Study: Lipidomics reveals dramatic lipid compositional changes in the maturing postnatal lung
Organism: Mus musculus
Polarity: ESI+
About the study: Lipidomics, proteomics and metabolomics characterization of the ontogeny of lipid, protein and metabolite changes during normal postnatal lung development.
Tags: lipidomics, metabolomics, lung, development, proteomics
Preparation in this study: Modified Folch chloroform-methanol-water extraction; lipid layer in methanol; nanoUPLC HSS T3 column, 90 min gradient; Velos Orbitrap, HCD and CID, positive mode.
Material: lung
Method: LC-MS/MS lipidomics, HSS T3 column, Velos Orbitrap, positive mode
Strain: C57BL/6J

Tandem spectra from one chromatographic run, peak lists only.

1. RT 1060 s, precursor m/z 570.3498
552.3502/1000; 184.0027/814; 553.4235/402; 518.5058/29; 511.2674/26; 465.3672/23

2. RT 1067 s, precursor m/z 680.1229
184.0718/1000; 459.2446/378; 518.3181/327; 185.0756/168; 104.1062/90; 368.0453/90; 146.9808/88; 262.0793/70; 203.0064/48; 186.0749/44;
577.1705/22; 109.0719/22

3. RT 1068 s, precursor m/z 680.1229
518.3150/1000; 662.4117/276; 184.0814/220; 577.2014/219; 620.2925/116; 663.3021/89; 636.1611/67; 368.0771/63; 423.9639/62; 382.0120/61;
628.8035/50; 495.4135/46; 621.2177/44; 556.5096/41; 619.2912/41; 581.3344/39; 624.2807/39; 617.7019/35; 656.4599/34; 339.1728/34;
410.1351/32; 185.1184/29; 649.9150/28; 660.4055/28; 496.3655/26; 479.5068/24; 586.3502/24; 539.3603/23; 576.0811/22; 597.4294/22;
262.0505/22; 639.5104/22; 195.0259/21; 260.2245/20; 594.0629/20

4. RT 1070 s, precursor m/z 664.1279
608.4128/1000; 518.3881/325; 646.3787/285; 612.4750/252; 607.4144/222; 551.3250/129; 621.3184/113; 605.4180/111; 618.8422/89; 642.4133/84;
552.3722/83; 408.0563/82; 561.3361/82; 592.4697/79; 647.3512/74; 620.3503/71; 436.2944/68; 496.3678/62; 655.7057/62; 602.2997/58;
619.5674/56; 641.6464/54; 535.7719/52; 495.3105/49; 534.4771/47; 567.3343/46; 603.3019/46; 537.3397/44; 508.3024/44; 568.3729/43;
601.2834/43; 510.3420/43; 617.5770/41; 609.7098/41; 613.4609/40; 467.0418/36

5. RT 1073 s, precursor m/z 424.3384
407.3254/1000; 245.2374/512; 365.2685/451; 406.3497/432; 263.1979/320; 221.1605/128; 364.2028/100; 179.0996/96; 379.2018/95; 366.2932/89;
175.1078/88; 239.1977/87; 137.0949/86; 133.0950/76; 109.1055/74; 269.2007/72; 283.2883/69; 361.3575/68; 393.9722/65; 383.1695/56;
281.1631/56; 267.2134/56; 163.1378/55; 151.1429/48; 295.2081/46; 95.0902/46; 121.0690/43; 309.1666/42; 165.1362/41; 149.1272/41;
246.1412/41; 189.1388/40; 193.1551/40; 256.1355/40; 270.2863/39; 144.1494/38

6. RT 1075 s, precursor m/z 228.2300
210.1703/1000; 211.1108/400; 193.1792/283; 192.1624/260; 170.1053/189; 168.1967/138; 130.1406/91; 128.0401/67; 200.2549/66; 125.0270/61;
184.1290/59; 69.0986/57; 166.2050/55; 126.1210/54; 156.0072/53; 171.1142/49; 201.0379/47; 187.0346/43; 157.0604/42; 171.9553/40;
154.1060/39; 182.9572/35; 213.0749/31; 95.1314/31; 181.9882/28; 85.0644/25; 108.9795/25; 112.0042/22

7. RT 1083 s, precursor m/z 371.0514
311.1570/1000; 329.0077/443; 330.0894/138; 259.1689/138; 353.1859/123; 194.9917/107; 355.0491/87; 147.0025/62; 312.2149/55; 128.9644/45;
241.2120/43; 295.0607/42; 310.2209/30; 354.2085/22

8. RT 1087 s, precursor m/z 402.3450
343.2360/1000; 342.2254/968; 341.2054/139; 84.9846/133; 240.1643/109; 239.1571/67; 241.1597/60; 86.0199/48; 384.2401/35

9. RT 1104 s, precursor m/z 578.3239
560.2389/1000; 519.2673/769; 518.3748/704; 321.9080/417; 561.4040/134; 240.0616/83; 520.4272/78; 488.2833/75; 266.0655/53; 563.4499/46;
462.3892/43; 504.4106/42; 569.5793/38; 324.0467/32; 392.6963/27; 293.9303/25; 479.3409/25; 267.9211/23; 535.3081/22

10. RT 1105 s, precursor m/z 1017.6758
522.3414/1000; 496.2968/918; 625.4169/396; 478.3756/165; 504.3136/120; 510.3267/91; 679.3126/76; 536.3276/58; 496.9464/46; 958.6000/25

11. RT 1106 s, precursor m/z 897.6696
401.3424/1000; 400.3390/736; 402.3451/571; 342.2691/84; 341.2662/73; 343.2721/38; 104.1063/26; 184.0714/26

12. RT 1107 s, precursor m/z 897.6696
401.3404/1000; 400.3479/678; 402.3070/536; 497.3479/90; 498.3829/65; 496.3398/47; 402.9174/31; 342.2567/21

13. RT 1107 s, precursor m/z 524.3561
184.0717/1000; 185.0753/277; 186.0760/199; 104.1063/91; 506.3461/31

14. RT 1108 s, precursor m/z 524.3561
506.2942/1000; 184.0057/852; 184.9763/302; 185.9614/207; 506.9785/46; 478.2964/43; 496.3071/41; 504.3983/39

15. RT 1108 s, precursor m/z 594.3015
534.2380/1000; 535.2950/197; 475.1875/120; 478.2030/119; 184.0482/112; 431.1242/66; 576.4445/44

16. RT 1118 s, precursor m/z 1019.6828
184.0719/1000; 104.1064/204; 185.0754/176; 497.3394/108; 496.3360/91; 498.3418/66; 186.0761/59; 105.1096/32; 478.3253/22; 523.3549/22;
124.9988/21; 479.3290/20

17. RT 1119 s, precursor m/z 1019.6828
497.3533/1000; 523.3456/996; 524.3380/921; 496.3623/857; 522.3785/654; 498.3380/642; 627.5062/431; 626.4758/426; 479.4437/189; 478.3206/149;
625.5378/146; 510.3679/134; 504.4113/115; 480.3029/95; 511.3835/84; 506.3336/83; 505.3692/79; 538.4219/74; 681.5106/72; 680.4702/70;
537.3793/68; 512.4821/58; 960.7405/44; 679.3849/34; 991.7998/28; 536.4268/27; 1001.7719/26; 499.0258/24; 599.6102/20

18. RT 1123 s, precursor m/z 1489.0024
993.6964/1000; 992.7297/441; 1013.6737/127; 518.3448/102; 496.5933/79; 991.5664/73; 1021.6144/47; 498.2660/44; 601.6052/34; 990.9203/31;
599.6238/26; 1399.7767/25

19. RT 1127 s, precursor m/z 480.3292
421.2330/1000; 420.2473/761; 419.2744/111

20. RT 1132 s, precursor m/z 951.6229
498.2487/1000; 892.7590/714; 829.5300/632; 890.4176/500; 848.4299/462; 437.1778/427; 497.3444/318; 496.4788/303; 723.5100/247; 908.4457/194;
916.9634/178; 693.5427/177; 680.4818/176; 604.6252/161; 799.6979/160; 698.5729/153; 879.5856/146; 713.4763/144; 454.3596/142; 933.7499/133;
254.1038/124; 478.7827/122; 891.0582/118; 621.3117/114; 669.3232/94; 503.2704/93; 456.4438/93; 366.4470/91; 805.4797/89; 459.5395/88;
775.1974/87; 691.5157/82; 649.5713/75; 658.2328/74; 726.6565/73; 500.2735/72

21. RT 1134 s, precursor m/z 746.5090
729.5439/1000; 687.4248/299; 518.4177/163; 728.5540/150; 605.7061/97; 547.3118/87; 184.0228/67; 715.8694/62; 685.4941/52; 519.4253/50;
686.7332/41; 496.3629/37; 520.3804/36; 265.1112/34; 649.6163/31; 690.4945/31; 490.1706/31; 497.4208/30; 177.0494/30; 434.3748/26;
716.4924/26; 721.0548/23; 641.6664/22; 535.5500/21

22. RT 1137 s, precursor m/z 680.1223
184.0717/1000; 104.1063/241; 185.0757/158; 497.3399/127; 459.2428/92; 496.3330/92; 400.3340/34; 518.3234/31; 387.9987/30; 673.3245/29;
557.1176/29; 503.5652/28; 280.0017/26; 101.8874/26; 327.9149/26; 660.9451/25; 517.5647/25; 224.2453/24

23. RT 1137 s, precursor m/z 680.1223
184.0159/1000; 518.3199/815; 496.3155/753; 662.4877/726; 663.3543/314; 497.5086/289; 661.4374/263; 287.2066/256; 185.0061/244; 479.3011/227;
478.3928/214; 649.8809/194; 539.4816/175; 619.6923/161; 262.1082/135; 495.5020/119; 368.2315/116; 635.4827/101; 608.2385/101; 620.3615/95;
288.1740/95; 623.3929/85; 518.9398/84; 365.4249/84; 622.4520/82; 447.4790/80; 628.7307/79; 282.1955/73; 605.4281/69; 424.1527/68;
610.4329/64; 564.4088/64; 186.0475/59; 624.3829/56; 637.3669/56; 451.2498/55

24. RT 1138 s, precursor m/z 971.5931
518.2965/1000; 910.5819/970; 400.3670/271; 496.3730/82; 953.7217/36; 459.3210/30; 572.3452/26; 911.5814/22; 401.1686/22; 450.3968/21

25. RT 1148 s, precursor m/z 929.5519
807.4350/1000; 433.2289/587; 569.2078/508; 556.2233/410; 825.4454/284; 313.2709/245; 476.2678/238; 531.1926/238; 513.1815/160; 587.2177/141;
538.2142/115; 317.9966/109; 574.2334/97; 415.2182/91; 330.9796/78; 292.9647/72; 843.4537/49; 274.9546/48; 299.9854/42; 348.9920/42;
261.9708/29; 420.2315/22; 238.0288/20

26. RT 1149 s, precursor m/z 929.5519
476.2960/1000; 868.5040/771; 807.4841/307; 886.5181/68; 433.2206/68; 415.3016/54; 911.5795/51; 599.2695/40; 825.5425/29; 850.6016/29;
869.1106/28; 538.2750/26; 870.1053/23; 477.3078/22

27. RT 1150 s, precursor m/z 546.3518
528.3644/1000; 184.0078/406; 529.3112/115; 487.2859/81

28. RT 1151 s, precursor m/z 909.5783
314.2746/1000; 313.2710/926; 315.2774/529; 184.0712/135; 104.1062/70; 394.2418/68; 499.7440/57; 393.2388/55; 437.2050/53; 496.2223/52;
437.2821/52; 493.0976/47; 395.2432/47; 436.0795/47; 400.3365/44; 680.3069/43; 437.7932/42; 190.1146/40; 167.1119/40; 446.9500/39

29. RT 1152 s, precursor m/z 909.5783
455.2398/1000; 454.2165/690; 456.2537/620; 437.2428/245; 438.3110/152; 436.2662/129; 314.2677/98; 313.2808/89; 315.2888/61; 891.6189/45;
849.4337/25; 848.1594/21

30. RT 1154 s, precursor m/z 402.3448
343.2301/1000; 342.2602/572; 240.1441/112; 384.3908/90; 341.2521/89; 85.0042/87; 241.2018/68; 239.0740/62; 344.1912/59; 366.3169/41;
86.1173/39; 385.2934/24

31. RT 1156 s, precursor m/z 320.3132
275.1162/1000; 106.9935/579; 302.1277/220; 303.1424/170; 151.1297/116; 278.1442/95; 89.0436/92; 279.0455/92; 260.9763/90; 257.1040/82;
222.2444/76; 165.1313/47; 152.0798/45; 312.2095/43; 263.2895/40; 209.2578/39; 262.1776/36; 285.1942/33; 238.1195/32; 136.1710/31;
251.2851/29; 241.0019/29; 183.1950/28; 248.2383/28; 243.0648/25; 220.1152/24; 221.1545/24; 139.0147/24; 131.0558/23; 211.1199/23;
205.0755/21; 259.0209/21; 233.0740/20; 190.9347/20

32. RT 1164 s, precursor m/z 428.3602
369.2139/1000; 368.2386/588; 266.1920/189; 270.1076/177; 267.2102/171; 284.1887/170; 313.2384/154; 299.2202/147; 285.1671/138; 298.2626/132;
271.1567/129; 312.2354/129; 248.2348/112; 318.8905/93; 367.2588/93; 242.1687/89; 269.1266/88; 256.1359/85; 283.0601/81; 257.1748/76;
265.2440/76; 249.2491/68; 410.2700/50; 247.2583/50; 255.1154/50; 326.2482/49; 297.2400/47; 311.2424/43; 228.1640/41; 243.0768/40;
340.9744/37; 327.2440/37; 157.9850/33; 227.1136/31; 157.0570/29; 209.0694/28

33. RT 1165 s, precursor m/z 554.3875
496.3410/1000; 536.3437/777; 537.4139/310; 184.1317/149; 413.2281/107; 509.4533/104; 511.3836/99; 493.1811/81; 494.3095/71; 498.2761/56;
495.2776/47; 518.4153/39; 491.3242/29; 460.3851/27; 524.8119/27; 414.2516/27; 255.2169/26; 510.3120/25; 451.4264/22; 165.9376/21;
497.2249/20

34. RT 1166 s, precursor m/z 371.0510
328.9243/1000; 259.0680/603; 353.2018/401; 355.0985/299; 311.0959/269; 195.0374/261; 129.0230/178; 294.9393/145; 147.0453/113; 241.1345/104;
354.1732/70; 268.9494/47; 335.2135/45; 313.0884/44; 203.0812/44; 268.3026/32; 312.0288/32; 286.9560/32; 362.3046/31; 326.2871/30;
253.2042/25; 336.3645/24; 330.0597/22; 116.8616/22; 111.0602/21

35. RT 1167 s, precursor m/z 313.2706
295.1375/1000; 257.2999/794; 253.2326/512; 239.2354/497; 205.0940/423; 267.2299/360; 271.1609/244; 183.1281/156; 137.1025/138; 109.0954/130;
277.1680/128; 123.1073/119; 207.1983/110; 281.2235/109; 221.1710/99; 296.3134/90; 255.0015/78; 243.1772/75; 268.0743/75; 213.1774/72;
99.1074/72; 151.1320/71; 251.1168/70; 212.1809/62; 91.0977/62; 225.0694/61; 148.9950/57; 245.2668/56; 240.1605/55; 272.0252/55;
232.0147/55; 254.0748/55; 71.0480/54; 124.9579/54; 197.1029/49; 270.2768/48

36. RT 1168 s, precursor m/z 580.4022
104.1062/1000; 184.0716/845; 258.1538/119; 307.1280/117; 245.1449/106; 437.1986/88; 105.1095/84; 482.2865/61; 464.2784/55; 162.0746/37;
478.3225/36; 268.0589/36; 520.3029/28; 498.2450/27; 100.1113/24; 409.7775/21

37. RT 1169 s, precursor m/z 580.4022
522.3830/1000; 562.4184/987; 183.9886/769; 258.0910/460; 426.4198/396; 520.2824/312; 521.3142/248; 439.2795/154; 386.1324/149; 504.3278/143;
534.2188/120; 544.4453/113; 517.3191/112; 483.3940/105; 518.2534/94; 498.4938/93; 481.5321/92; 259.1297/89; 424.7534/88; 546.3691/79;
563.4574/78; 307.0702/77; 525.3925/75; 411.2335/75; 248.0967/73; 536.9204/64; 443.4448/64; 431.1492/63; 440.0807/61; 469.0294/61;
224.8874/61; 571.1130/60; 377.4374/59; 421.2536/58; 455.2061/53; 363.1525/52

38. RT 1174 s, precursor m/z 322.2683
277.1212/1000; 304.1946/629; 262.1563/385; 305.1833/175; 316.2979/153; 196.0809/132; 223.1332/104; 262.9847/93; 247.1895/84; 272.2135/78;
301.0152/77; 138.1656/75; 307.3249/75; 264.1315/73; 276.3033/71; 240.9945/68; 280.1404/65; 280.8879/60; 286.2570/58; 249.2104/48;
279.2087/43; 220.1920/42; 299.7042/35; 259.1534/35; 74.0271/31; 224.2695/31; 210.0929/31; 293.2174/29; 265.1904/27; 206.1749/27;
294.3257/27; 171.1123/26; 177.1557/26; 142.8932/24; 162.0657/23; 222.1280/22

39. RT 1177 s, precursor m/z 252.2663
195.1479/1000; 210.1621/768; 234.1981/588; 235.1808/349; 81.1120/300; 155.1029/252; 192.2104/192; 151.0952/160; 124.1172/158; 196.1894/126;
137.1429/119; 178.0924/119; 208.2553/103; 166.1979/78; 123.0006/74; 180.1936/68; 165.1894/62; 151.8616/60; 154.1514/58; 111.1195/55;
224.1622/50; 217.1716/46; 140.1626/45; 113.1139/44; 176.1892/39; 55.0791/33; 139.1349/30; 236.2971/27; 133.0631/26; 170.2010/25

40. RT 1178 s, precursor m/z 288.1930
106.0855/1000; 227.1985/394; 178.0694/143; 177.0662/51; 139.1216/46; 270.2411/40; 231.1668/25; 176.1414/25; 245.1818/21
